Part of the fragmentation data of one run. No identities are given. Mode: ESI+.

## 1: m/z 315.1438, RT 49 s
strong (>30%): 105.032 149.060
medium (5-30%): 93.043 107.040 121.060 128.162 129.098 133.064 149.025 150.061 151.056 183.108 184.118 197.064 199.115 203.102 210.093 217.134 227.020 251.135 254.147 268.159

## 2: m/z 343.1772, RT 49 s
strong (>30%): 105.034 163.074
medium (5-30%): 106.038 164.079 185.163 233.089 249.135 252.141 277.187
weak (<5%): 83.005 105.070 116.070 138.062 147.111 177.106 181.074 183.147 229.156 230.117 255.108 261.220 292.174

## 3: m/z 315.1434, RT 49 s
strong (>30%): 105.034 149.059
medium (5-30%): 97.101 105.076 105.119 116.069 124.992 130.099 136.074 143.111 150.064 151.020 183.115 184.088 203.100 213.124 269.081 272.874 298.181 299.153 304.147 313.166

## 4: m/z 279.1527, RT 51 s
strong (>30%): 136.076
medium (5-30%): 107.044 109.067 111.072 114.057 116.071 121.063 123.096 141.130 147.116 149.021 161.080 213.920 214.808 215.137 226.015 226.186 233.080 233.136 262.108 277.131 277.210

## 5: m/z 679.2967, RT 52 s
strong (>30%): 337.106 338.106 365.134
medium (5-30%): 175.075 176.099 243.121 291.727 336.149 344.158 364.179 366.139 452.720 502.274 525.185 557.641 598.567 634.345 661.246 677.307
weak (<5%): 367.145

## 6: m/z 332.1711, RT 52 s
strong (>30%): 149.060
medium (5-30%): 105.033 150.063 173.125 295.190
weak (<5%): 106.037 122.095 130.067 132.075 151.010 151.074 159.088 160.082 195.040 203.071 247.049 299.110 302.668 315.115 316.133 317.693 324.158

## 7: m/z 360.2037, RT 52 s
strong (>30%): 163.076
medium (5-30%): 105.033 164.076 199.183 227.176
weak (<5%): 106.044 110.074 120.080 122.099 140.052 165.074 168.084 212.092 229.117 243.137 250.074 274.934 298.147 306.899 316.178 330.060 358.144

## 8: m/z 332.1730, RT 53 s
strong (>30%): 149.059
medium (5-30%): 105.034 130.067 150.064
weak (<5%): 106.034 217.984 272.185 329.731

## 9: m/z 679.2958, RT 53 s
strong (>30%): 365.134
medium (5-30%): 337.104 366.138 367.139
weak (<5%): 132.008 135.043 209.059 241.057 281.971 338.108 341.099 348.135 363.364 375.220 404.210 462.097 476.018 540.070 557.002 573.053 624.036 633.219

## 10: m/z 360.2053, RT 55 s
strong (>30%): 105.034 163.076
medium (5-30%): 164.076 358.195
weak (<5%): 104.984 106.036 110.068 133.086 165.085 181.047 185.167 199.181 206.026 212.152 213.155 214.163 217.946 246.142 260.051 279.699 302.675 327.108

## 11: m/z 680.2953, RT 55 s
strong (>30%): 337.107 365.135
medium (5-30%): 123.994 338.117 339.101 366.138 367.138 451.021 493.242 507.103 520.992 565.945 569.242 591.505
weak (<5%): 322.792 419.068 427.067 454.041 640.012 655.166

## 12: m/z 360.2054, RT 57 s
strong (>30%): 105.034 163.076
medium (5-30%): 106.037 110.072 128.983 131.048 132.101 164.078 164.105 172.091 177.130 184.917 219.054 227.105 243.096 245.109 261.140 287.167 303.111 334.689 343.100 358.131

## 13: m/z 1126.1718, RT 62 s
strong (>30%): 188.070 205.098 922.004
medium (5-30%): 144.082 146.058 189.073 199.099 202.069 206.099 209.080 323.093 476.106 553.863 565.945 585.169 619.921 789.979 852.838 923.003 968.513

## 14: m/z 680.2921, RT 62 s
strong (>30%): 337.105 365.135 366.138
medium (5-30%): 153.055 205.097 206.094 219.101 293.183 314.117 338.108 365.072 441.107 604.698 676.970 680.300
weak (<5%): 316.961 325.104 475.399 531.538 540.251 607.586 608.498

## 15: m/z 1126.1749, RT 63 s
strong (>30%): 188.071 205.097 922.016
medium (5-30%): 146.059 189.074 206.101 677.976 789.986 923.001
weak (<5%): 159.091 190.079

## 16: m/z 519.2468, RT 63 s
strong (>30%): 146.060 188.070 205.097
medium (5-30%): 118.065 132.081 144.081 145.088 159.090 170.064 189.078 206.097 206.135 217.075 337.104 436.994 504.581
weak (<5%): 133.087 143.083 146.979 371.095 405.071 510.714

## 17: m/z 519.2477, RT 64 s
strong (>30%): 188.070 205.097
medium (5-30%): 118.065 132.078 144.079 146.061 147.064 159.090 189.070 206.103 364.969 507.502
weak (<5%): 117.058 119.071 128.133 133.091 133.174 140.052 337.114 480.982 498.498 519.255

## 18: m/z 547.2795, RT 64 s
strong (>30%): 146.059 188.070 205.096
medium (5-30%): 117.068 118.066 119.069 142.068 144.080 145.083 159.090 170.062 189.076 204.966 205.037 206.099 209.123 233.080 337.104 338.114 366.132 455.152 538.764

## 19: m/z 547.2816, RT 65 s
strong (>30%): 146.059 188.070 205.097
medium (5-30%): 144.082 189.075 206.100 337.104 365.128
weak (<5%): 118.065 142.060 155.143 159.089 159.113 173.890 207.101 345.158 372.015

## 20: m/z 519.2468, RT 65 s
strong (>30%): 146.060 188.070 205.097
medium (5-30%): 117.060 118.064 132.082 142.066 144.081 147.062 159.093 170.056 173.029 180.090 189.072 190.060 206.100 240.095 346.094 475.954
weak (<5%): 140.993 153.968 291.096

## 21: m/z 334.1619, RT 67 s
strong (>30%): 105.034 149.060
medium (5-30%): 112.951 117.062 118.066 131.096 133.087 141.099 149.112 150.064 159.085 175.106 185.171 188.072 189.091 205.101 213.156 274.114 294.010 311.189 317.108 319.113

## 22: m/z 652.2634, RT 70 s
strong (>30%): 337.105
medium (5-30%): 188.071 206.103 227.084 319.173 338.111 341.981 367.183 371.980 424.032 435.068 447.132 532.579 559.511 650.761
weak (<5%): 133.080 145.066 205.102 223.072 339.145 373.078 395.092

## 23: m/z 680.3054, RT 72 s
strong (>30%): 337.104 365.135
medium (5-30%): 124.056 137.987 181.917 187.969 188.078 205.034 225.770 229.126 243.040 263.123 284.132 308.022 318.988 338.108 339.114 366.136 376.025 491.574 520.570 651.552

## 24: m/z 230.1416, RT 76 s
strong (>30%): 116.071 118.081 183.114 186.958 211.103 213.105
medium (5-30%): 105.037 117.073 156.078 157.030 158.957 175.904 177.014 189.135 193.159 204.968 205.969 209.189 218.063 219.234 221.076 222.124

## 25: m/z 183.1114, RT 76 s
strong (>30%): 76.967 97.968 98.959 113.964 116.096 116.973 118.941 123.043 125.128 141.052 141.962 142.959 143.963 145.925 147.060 148.000 149.056 158.915 161.050 165.083 174.092 174.985

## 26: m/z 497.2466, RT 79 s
strong (>30%): 337.105 338.105
medium (5-30%): 107.091 143.110 175.933 176.033 216.955 249.113 261.146 276.093 287.123 312.080 314.907 336.134 337.057 340.112 366.128 372.206 396.781 446.174 464.523 477.699

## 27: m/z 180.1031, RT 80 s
strong (>30%): 125.097 139.960 143.106 171.083
medium (5-30%): 97.966 105.035 123.081 132.013 133.881 141.087 141.964 144.105 150.007 154.037 159.971 163.939 165.084 170.062

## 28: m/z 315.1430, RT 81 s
strong (>30%): 105.033 149.059
medium (5-30%): 106.035 110.072 150.062 151.071 157.058 181.167 183.102 199.068 199.096 228.182 231.156 235.240 247.021 249.123 251.113 265.110 266.066 279.074 281.174 299.948

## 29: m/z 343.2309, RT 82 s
strong (>30%): 105.033 163.075 183.099
medium (5-30%): 106.034 119.049 164.081 181.087 184.101 186.114 192.033
weak (<5%): 110.072 125.106 131.098 156.080 161.988 184.134 200.093 204.033 204.093 230.099 269.025 285.048

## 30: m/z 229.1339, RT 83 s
strong (>30%): 116.070 118.085 183.112
medium (5-30%): 105.033 109.065 115.076 119.090 121.104 123.112 138.091 142.964 146.959 149.059 155.115 160.989 179.001 184.113 185.117 211.108 212.110 213.074 223.107

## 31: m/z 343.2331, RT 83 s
strong (>30%): 105.034 163.076 183.099
medium (5-30%): 106.035 136.041 164.078 184.102 185.103 211.105 216.039 229.111 335.657
weak (<5%): 104.892 130.094 136.074 147.036 190.946 213.115 265.016 301.058 321.212 330.982

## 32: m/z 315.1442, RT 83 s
strong (>30%): 149.059
medium (5-30%): 105.033 120.065 150.061 157.083 171.083 181.068 183.098 217.080 219.022 235.091 273.269 281.184
weak (<5%): 106.038 150.000 170.048 190.071 201.081 248.148 267.056 270.103

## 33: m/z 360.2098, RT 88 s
strong (>30%): 105.035 163.076
medium (5-30%): 106.039 164.082 174.079 193.101 233.163 243.136 263.074 266.166 277.087 295.112 298.205 312.139 312.206 327.151 331.213 335.191 335.216 342.224 343.119

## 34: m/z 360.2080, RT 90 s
strong (>30%): 163.075
medium (5-30%): 105.034 106.035 163.047 164.080 171.039 199.089 216.145 219.007 253.159 316.306 323.264 324.198 341.212 343.159 358.190
weak (<5%): 112.036 140.045 186.084 319.663 321.101 344.195

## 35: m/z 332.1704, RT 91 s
strong (>30%): 149.060
medium (5-30%): 105.033 106.036 150.064 201.087
weak (<5%): 95.091 114.061 144.076 160.984 203.108 203.136 233.161 307.185 313.071 318.193 321.689

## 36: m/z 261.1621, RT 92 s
strong (>30%): 132.101 198.112
medium (5-30%): 95.055 130.049 131.051 133.103 143.106 150.058 169.133 181.106 199.120 219.034 221.030 243.138 244.117 245.119 250.776
weak (<5%): 75.069 107.089 120.078 171.124 197.131

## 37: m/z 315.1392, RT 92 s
strong (>30%): 105.034 149.060
medium (5-30%): 97.028 106.036 110.072 130.083 144.985 150.064 159.010 180.021 183.113 210.923 230.962 238.017 277.028 295.191 301.683 310.904 312.199 313.089 313.113

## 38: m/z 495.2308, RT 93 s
strong (>30%): 337.106
medium (5-30%): 120.091 126.091 153.069 204.781 207.020 229.156 265.103 267.114 284.086 285.955 313.135 320.090 321.126 335.074 338.107 349.104 433.170 464.215 469.254 472.196 477.321

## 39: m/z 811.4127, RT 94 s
strong (>30%): 110.070 147.077 161.095 183.110 193.101 204.075 211.123 243.093 245.100 298.140 306.106 309.000 332.006 362.977 450.181 451.101 518.232 540.551 553.227 613.196 655.324 768.203

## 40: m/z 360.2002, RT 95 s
strong (>30%): 105.034 163.076
medium (5-30%): 164.082 343.104 343.152
weak (<5%): 110.070 123.046 129.069 132.079 155.067 167.088 197.085 199.057 215.053 219.101 233.028 242.139 339.207 358.188

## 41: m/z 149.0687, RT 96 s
strong (>30%): 105.033
medium (5-30%): 89.941 91.057 106.035 117.036 118.038 124.988 127.003 128.014 132.002 142.095 147.056

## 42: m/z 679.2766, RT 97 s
strong (>30%): 337.106 365.135 366.142
medium (5-30%): 338.110 383.453 632.204
weak (<5%): 139.883 144.045 145.023 171.812 241.054 265.116 298.253 339.104 351.996 363.205 377.457 389.045 519.146 554.088 623.351 633.314

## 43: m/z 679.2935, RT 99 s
strong (>30%): 337.105 365.137
medium (5-30%): 136.083 204.101 211.105 221.092 318.161 322.117 327.914 338.106 351.038 351.254 365.208 366.138 367.135 368.155 373.158 436.076 476.543 561.615 583.255 604.204

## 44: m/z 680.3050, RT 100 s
strong (>30%): 337.104 365.134
medium (5-30%): 156.876 203.102 217.069 236.896 284.290 297.018 308.018 338.106 339.112 352.373 366.138 400.386 419.059 427.285 473.739 526.685 574.715 614.338 647.093 677.302

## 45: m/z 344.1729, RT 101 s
strong (>30%): 105.033 163.075
medium (5-30%): 106.038 129.103 164.080 265.081 333.177 344.169
weak (<5%): 113.021 147.003 149.035 149.052 187.070 214.112 217.075 256.036 273.183 289.192 333.094 333.954 337.123 341.176

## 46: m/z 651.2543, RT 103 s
strong (>30%): 337.104 338.109
medium (5-30%): 105.035 264.812 293.121 300.107 309.140 341.048 353.232 360.142 373.220 373.988 449.156 499.248 602.231 648.268
weak (<5%): 307.161 365.136 403.036 410.072 452.048 522.686

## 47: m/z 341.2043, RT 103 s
strong (>30%): 163.076
medium (5-30%): 77.051 105.033 106.038 110.072 135.050 156.077 164.077 183.112 195.107 226.018 228.092 249.104 257.244 284.055 323.182 324.144 326.033 328.696 330.125 338.104 339.104

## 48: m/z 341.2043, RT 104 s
strong (>30%): 105.033 163.075
medium (5-30%): 107.054 110.072 117.141 130.966 135.083 141.004 145.064 156.075 159.058 164.079 178.105 185.117 189.107 231.141 257.253 309.192 321.076 326.141 332.205 339.110

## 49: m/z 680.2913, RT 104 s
strong (>30%): 337.103 365.135
medium (5-30%): 338.110 339.107 366.139 366.187 367.140
weak (<5%): 110.070 207.229 229.030 241.132 285.124 336.404 339.218 368.151 424.909 559.182 566.612 577.029 666.287 671.208 678.041

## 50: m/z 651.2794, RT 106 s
strong (>30%): 337.104
medium (5-30%): 338.106 339.105 591.573
weak (<5%): 207.785 277.154 318.122 334.129 335.227 338.175 367.126 376.727 393.201 506.185 533.143 562.601 573.629 593.049 620.589 648.312 648.521 649.313

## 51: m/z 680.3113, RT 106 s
strong (>30%): 337.104 365.135
medium (5-30%): 338.104 366.139
weak (<5%): 365.805 367.138 678.620

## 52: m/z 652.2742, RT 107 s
strong (>30%): 337.103
medium (5-30%): 338.106 339.113 591.815
weak (<5%): 158.066 175.082 189.094 283.074 295.201 321.087 327.043 336.185 341.279 392.433 441.532 485.089 486.079 539.211 557.824 604.287 611.454 649.047

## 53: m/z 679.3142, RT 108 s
strong (>30%): 337.104 365.136 366.136
medium (5-30%): 338.107 367.140
weak (<5%): 110.068 172.114 209.094 330.247 331.155 371.190 373.062 402.270 478.212 562.620 568.535 628.275 653.981 675.780 675.930 676.106 677.606

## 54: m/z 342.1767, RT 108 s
strong (>30%): 163.076
medium (5-30%): 105.033 164.078 333.146 340.110
weak (<5%): 90.015 104.988 110.070 136.078 187.114 193.062 199.110 221.125 237.104 245.134 263.965 282.954 285.111 307.157 332.158 338.197 339.698

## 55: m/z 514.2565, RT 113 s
strong (>30%): 130.051 148.062 183.113 235.091 239.112 505.214 505.718 508.252
medium (5-30%): 110.072 113.067 197.128 217.083 222.089 345.144 368.146 393.158 409.176 419.161 472.231 473.701 496.214 496.709

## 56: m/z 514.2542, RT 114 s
strong (>30%): 148.062 183.114 235.093 505.215 505.710
medium (5-30%): 110.070 130.049 211.106 217.084 236.092 239.113 298.143 299.142 326.148 397.683 400.659 440.691 455.189 496.207 506.213 506.707 508.253

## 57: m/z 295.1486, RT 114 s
strong (>30%): 120.081 166.086
medium (5-30%): 103.053 121.080 136.077 149.062 167.090 171.075 186.089 201.070 232.098 273.154 278.103 279.106
weak (<5%): 93.068 128.983 130.053 131.050 168.093 214.185 237.122 254.153

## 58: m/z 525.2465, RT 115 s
strong (>30%): 148.060 226.153 267.110 337.101 365.135 471.807 514.225 514.724 515.228 522.277 523.287
medium (5-30%): 195.098 355.815 359.146 361.124 366.142 449.178 462.918 465.887 496.206 505.215 508.240

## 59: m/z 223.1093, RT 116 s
strong (>30%): 88.883 95.093 97.990 105.031 111.045 123.079 137.073 140.043 141.092 146.069 147.123 154.099 162.005 177.064 177.093 185.039 193.087 198.132 198.947 203.051 207.096 207.140

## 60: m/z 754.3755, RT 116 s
strong (>30%): 226.159 258.154 271.106 419.175 454.172 462.683 478.229 495.187 509.245 544.706 545.737 553.219 571.208 610.761 613.649 625.254 653.665 668.034 673.791 711.278 739.181 752.594

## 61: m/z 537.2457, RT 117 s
strong (>30%): 337.105 338.106
medium (5-30%): 91.052 111.055 111.078 115.087 134.048 225.108 226.117 338.179 341.166 347.134 365.135 438.454 458.484 463.478 467.554 486.500 504.259 524.770 526.224 534.740

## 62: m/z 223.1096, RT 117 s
strong (>30%): 97.066 107.082 116.057 132.079 140.990 141.960 142.088 160.984 161.102 162.106 173.078 179.110 179.139 182.089 189.092 189.126 203.068 204.098 207.140 208.060 214.121 221.119

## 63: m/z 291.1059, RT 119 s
strong (>30%): 120.081 123.044 139.039 165.055
medium (5-30%): 119.052 129.101 131.049 140.039 147.044 151.039 158.121 160.065 169.049 176.084 177.053 186.120 207.067 231.070 255.144 257.151 258.153 267.168

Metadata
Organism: Homo sapiens
Mass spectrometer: maXis
This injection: material: skin swab
Title: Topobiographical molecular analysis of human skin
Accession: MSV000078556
